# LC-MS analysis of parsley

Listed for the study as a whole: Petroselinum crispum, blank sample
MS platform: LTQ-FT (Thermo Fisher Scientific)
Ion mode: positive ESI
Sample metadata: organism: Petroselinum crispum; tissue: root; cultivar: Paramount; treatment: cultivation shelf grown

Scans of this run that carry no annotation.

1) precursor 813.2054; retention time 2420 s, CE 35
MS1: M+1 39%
# m/z|RelativeIntensity
271.0889|5297
272.0558|3840
273.1673|650
433.1514|5790
434.1899|6796
435.1667|1623
520.1289|534
596.3024|839
638.1848|712
652.2783|708
681.3295|1726
682.2282|9999
683.2457|3645
728.2441|1485

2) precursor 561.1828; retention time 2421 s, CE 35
# m/z|RelativeIntensity
222.9572|2136
379.3860|1609
414.1049|1860
424.9085|3091
440.3979|1920
469.2571|1864
472.4814|1653
499.5596|3833
513.3850|1678
530.2177|1943
542.1799|3745
543.3126|9999
551.6915|1848
552.3822|3613

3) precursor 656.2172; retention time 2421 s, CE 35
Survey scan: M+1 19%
# m/z|RelativeIntensity
355.0635|1852
379.2042|7616
469.3600|2098
509.2281|2702
523.3509|2328
524.4417|2588
572.9564|9999
574.3024|1987
589.9999|2031
590.7416|1916
619.7149|2668
620.8080|2086
637.4594|5571
638.3569|3383

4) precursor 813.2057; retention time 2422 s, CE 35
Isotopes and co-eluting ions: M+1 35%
# m/z|RelativeIntensity
271.0745|5995
272.1135|3735
273.1296|940
433.1261|5400
434.1637|6601
435.2556|1543
520.3419|760
638.2736|883
652.2588|801
681.2513|1913
682.2493|9999
683.3577|3867
728.1224|1146
729.3011|762

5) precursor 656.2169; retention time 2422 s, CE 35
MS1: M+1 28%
# m/z|RelativeIntensity
378.8587|5507
396.9246|5956
480.2768|3711
491.1346|2746
494.3333|4179
526.2501|3257
527.3773|6161
572.4151|6357
573.1343|9721
590.2443|5488
593.3432|2749
604.9207|3755
637.3018|9999
638.2613|9159

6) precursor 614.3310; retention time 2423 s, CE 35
# m/z|RelativeIntensity
407.1771|1802
418.2300|2430
437.4593|4184
460.7224|1996
492.5651|1782
546.1462|2732
548.1019|2389
569.3648|2081
570.0880|4599
571.0675|2347
572.9558|1798
578.0856|3025
596.2325|9999
597.5372|2807

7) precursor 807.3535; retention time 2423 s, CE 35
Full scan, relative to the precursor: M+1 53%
# m/z|RelativeIntensity
629.5035|305
757.5408|344
758.4323|1546
775.4741|9999
789.2680|373
790.4756|1202

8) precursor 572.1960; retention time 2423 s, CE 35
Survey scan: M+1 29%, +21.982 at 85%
# m/z|RelativeIntensity
308.1833|2859
323.1486|2859
364.3341|1825
410.1208|2384
443.4044|1758
450.2855|4711
490.5605|1965
529.5858|1512
535.0422|2346
536.2496|1254
553.8458|9999
554.5054|5883
558.1580|1805
562.4012|1748

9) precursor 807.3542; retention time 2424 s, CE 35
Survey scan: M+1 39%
# m/z|RelativeIntensity
629.4012|460
757.5138|336
758.5156|1534
775.4389|9999
789.3137|420
790.4356|1609

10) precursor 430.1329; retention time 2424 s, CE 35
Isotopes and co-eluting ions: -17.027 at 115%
# m/z|RelativeIntensity
147.0093|387
165.0318|200
248.9394|265
291.1679|224
359.1380|493
377.1634|1206
385.2616|341
395.0372|9999
411.3677|668
412.2693|2023
412.9391|4477

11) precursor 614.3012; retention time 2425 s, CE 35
# m/z|RelativeIntensity
366.1329|2428
436.1041|2174
437.4276|4099
448.2266|2863
451.3917|5092
452.3516|3899
526.3203|2622
569.2828|9999
570.4029|7040
578.0424|3830
590.9926|1961
595.6042|7978
596.3724|8354
597.3066|3518

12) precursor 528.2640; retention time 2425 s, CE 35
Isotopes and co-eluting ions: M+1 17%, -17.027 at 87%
# m/z|RelativeIntensity
203.0483|1604
338.7006|1120
366.3965|5185
381.2172|3098
381.8597|965
395.3123|2812
396.2657|1681
399.2675|3684
413.3364|1143
423.3665|3374
474.5399|1006
492.2398|1250
510.2427|9999
511.4083|2041
